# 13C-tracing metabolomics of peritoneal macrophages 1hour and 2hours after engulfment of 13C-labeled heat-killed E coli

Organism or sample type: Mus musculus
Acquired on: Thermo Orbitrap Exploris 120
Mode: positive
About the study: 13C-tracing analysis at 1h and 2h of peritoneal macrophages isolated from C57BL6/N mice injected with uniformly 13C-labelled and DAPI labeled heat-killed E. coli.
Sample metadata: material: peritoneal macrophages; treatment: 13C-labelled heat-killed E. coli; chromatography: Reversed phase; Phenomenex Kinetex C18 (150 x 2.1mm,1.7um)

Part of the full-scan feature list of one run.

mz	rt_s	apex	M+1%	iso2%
89.507	1	9.3e6	-	-
98.512	2	1.6e7	-	-
113.964	2	2.6e6	-	-
89.507	2	9.8e6	-	-
99.512	2	1.8e6	-	-
110.020	3	4.2e6	-	-
84.081	3	1.9e6	-	-
89.507	3	9.5e6	-	-
110.020	4	3.8e6	-	-
98.512	5	1.4e7	-	-
99.512	6	2.1e6	-	-
110.020	6	3.6e6	-	-
90.526	6	1.9e6	-	-
98.512	6	1.4e7	-	-
110.020	6	3.6e6	-	-
113.964	6	2.3e6	-	-
110.020	7	3.4e6	-	-
99.512	7	2.5e6	-	-
89.507	7	8.5e6	-	-
90.526	8	1.7e6	-	-
99.512	9	2.5e6	-	-
84.081	10	1.4e6	-	-
98.512	11	1.3e7	-	-
99.512	11	2.9e6	-	-
111.020	12	1.7e6	-	-
89.507	13	7.7e6	0	3
141.959	13	2.4e6	-	-
111.020	13	1.7e6	-	-
110.020	13	3.3e6	-	-
89.507	13	7.7e6	-	-
99.512	13	2.8e6	-	-
89.507	14	7.7e6	-	-
182.985	14	2.4e6	-	-
141.959	14	2.4e6	-	-
90.526	15	1.7e6	-	-
89.507	16	7.8e6	-	-
141.959	16	2.4e6	-	-
98.512	16	1.2e7	-	-
99.512	16	2.8e6	-	-
84.081	17	1.7e6	-	-
98.512	17	1.3e7	-	-
89.507	17	7.7e6	-	-
110.020	17	3.3e6	-	-
111.020	17	1.8e6	-	-
141.959	18	2.4e6	-	-
89.507	18	8.0e6	-	-
110.020	18	3.2e6	-	-
111.020	19	1.6e6	-	-
99.512	20	2.7e6	-	-
98.512	20	1.3e7	-	-
90.526	20	1.9e6	-	-
111.020	20	1.7e6	-	-
110.020	21	3.0e6	-	-
98.512	21	1.3e7	-	-
141.959	21	2.3e6	-	-
84.081	21	1.7e6	-	-
99.512	22	2.6e6	-	-
89.507	22	7.0e6	-	-
84.081	22	1.5e6	-	-
99.512	23	2.6e6	-	-
89.507	23	7.6e6	-	-
98.512	23	1.2e7	-	-
111.020	23	1.7e6	-	-
84.081	24	1.7e6	-	-
98.512	24	1.2e7	-	-
110.020	24	3.0e6	-	-
98.512	25	1.2e7	-	-
113.964	25	1.9e6	-	-
98.512	26	1.2e7	-	-
99.512	26	2.6e6	-	-
90.526	26	1.9e6	-	-
110.020	27	3.0e6	-	-
99.512	27	2.3e6	-	-
84.081	27	1.6e6	-	-
98.512	27	1.2e7	-	-
182.985	28	2.4e6	-	-
158.961	28	2.1e6	-	-
111.021	28	1.4e6	-	-
90.526	29	1.9e6	-	-
84.081	29	1.7e6	-	-
111.020	29	1.5e6	-	-
98.512	30	1.2e7	-	-
141.959	30	2.2e6	-	-
113.964	30	2.0e6	-	-
89.507	30	7.2e6	0	-
89.507	31	7.2e6	-	-
110.020	31	3.0e6	-	-
98.512	32	1.2e7	-	-
89.507	32	7.3e6	-	-
141.959	32	2.2e6	-	-
102.034	32	2.4e6	-	-
99.531	32	1.3e6	-	-
83.536	32	1.5e6	-	-
81.521	33	1.2e7	-	-
90.526	33	2.2e7	0	2
82.537	33	1.4e7	1	-
81.521	33	1.2e7	-	-
79.018	33	6.0e6	-	-
70.013	33	5.8e6	-	-
73.532	33	4.7e6	-	-
125.986	33	3.6e6	2	-
151.035	33	2.2e6	4	14
83.038	33	1.8e6	-	-
167.013	33	1.7e6	5	-
112.087	33	3.1e6	6	-
99.531	33	2.4e6	-	-
82.537	33	1.3e7	-	-
79.018	33	5.4e6	-	-
102.034	33	4.7e6	-	-
94.045	33	4.0e6	-	-
84.081	33	1.6e6	-	-
288.922	34	1.4e6	4	-
634.876	35	1.7e7	10	3
566.889	35	1.7e7	9	4
702.864	35	1.6e7	10	3
770.851	35	1.3e7	13	3
838.839	35	9.3e6	15	4
906.826	35	6.0e6	15	-
668.870	35	5.7e6	10	-
736.858	35	5.5e6	11	-
804.845	35	4.2e6	15	-
744.845	35	3.1e6	15	-
872.832	35	2.9e6	-	-
600.883	35	2.8e6	9	-
710.851	35	2.8e6	16	-
812.832	35	2.3e6	19	-
778.838	35	2.3e6	-	-
846.826	35	1.8e6	-	-
940.820	35	1.7e6	-	-
642.863	35	1.7e6	17	-
880.819	35	1.5e6	-	-
974.814	35	1.5e6	-	-
737.359	35	1.4e6	-	-
226.951	35	9.8e7	4	1
90.977	35	3.1e7	1	-
430.914	35	2.7e7	7	2
362.926	35	2.4e7	6	2
158.964	35	2.3e7	2	1
498.901	35	1.9e7	8	2
242.925	35	1.1e7	4	7
294.939	35	8.5e6	4	2
446.888	35	4.5e6	6	7
378.900	35	4.0e6	4	7
676.857	35	2.9e6	17	-
514.875	35	2.6e6	9	8
650.850	35	2.4e6	-	-
582.863	35	2.3e6	9	-
718.838	35	2.3e6	12	5
786.825	35	2.1e6	-	-
310.913	35	1.9e6	-	-
854.813	35	1.5e6	15	-
232.917	36	1.5e6	-	-
828.810	36	1.4e6	-	-
206.894	36	2.1e6	-	-
239.106	36	1.5e6	-	-
164.930	36	1.1e7	-	-
80.948	36	7.6e6	-	-
142.948	36	5.1e6	-	-
222.889	36	3.8e6	-	-
256.821	36	3.3e6	-	-
254.824	36	2.6e6	-	-
314.779	36	1.9e6	-	-
372.738	36	1.6e6	-	-
196.865	36	1.4e6	-	-
180.904	36	1.4e6	-	-
198.862	36	1.3e6	-	-
104.107	36	3.3e6	5	-
280.847	36	2.6e6	-	-
84.081	36	2.6e6	-	-
169.986	36	1.8e6	-	-
282.844	36	1.7e6	-	-
258.818	36	1.6e6	-	-
338.806	36	1.5e6	-	-
340.803	36	1.5e6	-	-
98.984	37	9.1e6	-	-
262.907	37	2.3e6	-	-
118.086	37	1.6e6	15	-
162.112	37	1.4e7	8	-
98.984	37	7.7e6	-	-
80.948	37	3.6e6	-	-
337.062	38	4.5e6	11	2
359.044	38	1.8e6	11	-
204.123	39	1.0e7	10	-
308.091	39	4.5e6	-	-
160.133	39	3.0e6	9	-
102.128	39	1.7e6	-	-
367.991	40	2.5e6	10	2
315.080	42	3.9e7	11	1
98.984	42	8.0e6	-	-
293.098	43	8.4e7	11	1
443.986	43	1.7e6	11	4
346.009	43	1.0e7	10	2
90.526	44	1.7e6	-	-
98.512	45	2.6e6	-	-
99.512	45	1.7e6	-	-
90.526	46	2.1e6	-	-
98.512	46	3.7e6	-	-
89.507	46	1.6e6	-	-
111.020	47	1.4e6	5	-
90.526	47	2.0e6	-	-
99.512	48	1.9e6	-	-
98.512	48	5.3e6	-	-
89.507	48	2.6e6	-	-
110.020	49	1.4e6	-	-
98.512	49	5.7e6	-	-
89.507	49	3.0e6	-	-
110.020	50	1.7e6	-	-
89.507	50	3.4e6	-	-
89.507	51	3.6e6	-	-
89.507	52	4.1e6	-	-
99.512	53	1.9e6	-	-
89.507	53	4.0e6	-	-
110.020	53	2.0e6	-	-
98.512	54	7.3e6	-	-
89.507	55	4.5e6	-	-
99.512	56	1.9e6	-	-
89.507	56	4.6e6	-	-
98.512	56	8.0e6	-	-
89.507	57	4.7e6	-	-
89.507	59	5.0e6	-	-
110.020	59	2.5e6	-	-
89.507	60	5.3e6	-	-
111.020	60	1.4e6	-	-
84.081	60	1.7e6	-	-
98.512	60	9.0e6	-	-
89.507	60	5.4e6	-	-
110.020	61	2.7e6	-	-
98.512	62	8.9e6	-	-
89.507	62	5.6e6	-	-
111.020	62	1.4e6	-	-
98.512	63	9.4e6	-	-
89.507	63	5.7e6	-	-
110.020	63	2.7e6	-	-
182.985	63	1.4e6	-	-
90.526	64	2.0e6	-	-
99.512	64	1.9e6	-	-
89.507	64	5.7e6	-	-
110.020	64	2.8e6	-	-
141.959	64	1.3e6	-	-
90.526	65	1.7e6	-	-
99.512	66	1.8e6	-	-
98.512	66	9.9e6	-	-
110.020	67	3.0e6	-	-
84.081	67	1.7e6	-	-
89.507	67	6.0e6	-	-
99.512	67	1.8e6	-	-
98.512	68	9.9e6	-	-
89.507	69	6.0e6	-	-
113.964	69	1.5e6	-	-
141.959	69	1.4e6	-	-
89.507	70	6.1e6	-	-
84.081	70	1.5e6	-	-
98.512	71	9.9e6	-	-
110.020	71	2.7e6	-	-
98.512	71	1.0e7	-	-
89.507	72	6.1e6	-	-
99.512	72	1.8e6	-	-
84.081	72	1.4e6	-	-
110.020	73	2.6e6	-	-
89.507	73	6.1e6	-	-
99.512	74	1.9e6	-	-
141.959	74	1.6e6	-	-
89.507	74	6.2e6	-	-
90.526	74	1.9e6	-	-
182.985	74	1.8e6	-	-
110.020	75	2.8e6	-	-
89.507	75	6.4e6	-	-
98.512	76	1.1e7	-	-
89.507	77	6.2e6	-	-
98.512	78	1.0e7	-	-
84.081	78	1.4e6	-	-
89.507	79	6.3e6	-	-
99.512	81	1.8e6	-	-
110.020	81	2.7e6	-	-
89.507	82	6.4e6	-	-
113.964	82	1.6e6	-	-
98.512	82	1.0e7	-	-
141.959	82	1.8e6	-	-
113.964	83	1.6e6	-	-
182.985	83	1.8e6	-	-
110.020	84	2.7e6	-	-
99.512	84	1.7e6	-	-
110.020	84	2.8e6	-	-
90.526	84	1.7e6	-	-
84.081	85	1.5e6	-	-
89.507	85	6.2e6	-	-
110.020	86	2.7e6	-	-
99.512	87	1.8e6	-	-
90.526	87	1.8e6	-	-
89.507	87	5.9e6	-	-
89.507	88	5.8e6	-	-
89.507	89	6.0e6	-	-
98.512	89	9.6e6	-	-
110.020	89	2.5e6	-	-
99.512	89	1.7e6	-	-
89.507	90	5.8e6	-	-
110.020	90	2.5e6	-	-
110.020	90	2.4e6	-	-
89.507	91	5.5e6	-	-
98.512	91	9.3e6	-	-
84.081	91	1.5e6	-	-
99.513	92	1.6e6	-	-
89.507	92	5.3e6	-	-
113.964	92	1.4e6	-	-
89.507	94	5.5e6	-	-
99.512	95	1.7e6	-	-
110.020	96	2.4e6	-	-
158.961	97	1.5e6	-	-
99.513	97	1.5e6	-	-
90.526	97	1.5e6	-	-
98.512	97	9.0e6	-	-
89.507	98	5.4e6	7	-
98.512	99	1.0e7	0	-
89.507	99	6.0e6	6	-
110.020	99	3.2e6	-	-
113.964	99	1.5e6	-	-
90.526	99	1.5e6	-	-
99.513	99	1.6e6	-	-
89.507	99	5.7e6	6	-
111.020	100	1.6e6	-	-
98.512	100	1.1e7	-	-
89.507	100	6.7e6	-	-
110.020	100	3.8e6	-	-
113.964	100	1.8e6	-	-
90.526	100	1.5e6	-	-
110.020	101	5.0e6	-	-
99.512	101	1.6e6	-	-
709.935	101	4.3e6	-	-
710.078	101	3.7e6	-	-
828.090	101	3.5e6	-	-
710.221	101	3.2e6	-	-
709.792	101	3.0e6	7	-
828.424	101	2.5e6	-	-
827.923	101	2.5e6	136	-
710.364	101	1.8e6	-	-
89.507	102	7.9e6	-	-
111.021	103	2.0e6	-	-
110.020	103	7.0e6	-	-
154.990	103	1.6e6	-	-
114.091	105	3.9e6	15	-
84.081	105	1.6e6	-	-
98.512	107	2.5e7	-	-
89.507	107	1.3e7	-	-
99.512	107	2.1e6	-	-
98.512	107	2.4e7	-	-
110.020	107	2.1e7	-	-
99.014	107	1.8e6	-	-
141.959	108	2.6e6	-	-
98.512	108	2.5e7	-	-
213.142	108	3.4e6	11	-
97.515	108	1.5e6	-	-
113.964	109	5.9e6	2	-
99.512	109	2.0e6	-	-
89.507	109	1.5e7	-	-
111.020	109	6.4e6	-	-
109.023	109	1.9e6	-	-
110.020	110	3.0e7	-	-
89.507	110	1.4e7	-	-
111.020	110	7.9e6	-	-
154.990	110	6.9e6	5	9
113.964	110	5.9e6	-	-
109.023	111	1.9e6	10	-
110.020	111	3.2e7	-	-
98.512	111	2.2e7	-	-
110.522	111	2.9e6	-	-
89.507	111	1.5e7	-	-
182.985	111	5.5e6	-	-
110.020	111	3.2e7	-	-
98.512	111	2.2e7	-	-
111.020	112	8.9e6	-	-
99.513	112	1.8e6	-	-
99.512	113	2.0e6	-	-
89.507	113	1.3e7	-	-
112.018	113	3.7e6	-	-
109.101	113	1.9e6	9	-
99.513	114	1.9e6	-	-
111.020	114	9.7e6	-	-
112.018	114	3.9e6	-	-
109.023	114	1.7e6	4	-
110.020	115	2.6e7	-	-
98.512	115	1.2e7	-	-
89.507	116	1.2e7	-	-
110.020	116	2.2e7	-	-
111.020	116	9.1e6	0	-
112.018	116	3.6e6	-	-
89.507	116	7.0e6	-	-
524.371	116	3.3e6	28	5
274.274	117	2.7e6	19	1
89.507	118	4.8e6	-	-
111.020	119	6.5e6	-	-
295.227	120	1.8e6	19	-
353.230	120	4.8e6	19	2
331.248	120	4.4e6	19	2
405.285	120	1.4e6	25	-
427.267	120	7.8e6	22	3
110.020	120	7.6e6	-	-
89.507	120	2.8e6	-	-
110.020	122	6.4e6	1	-
111.020	122	3.9e6	-	-
228.196	122	1.6e6	14	-
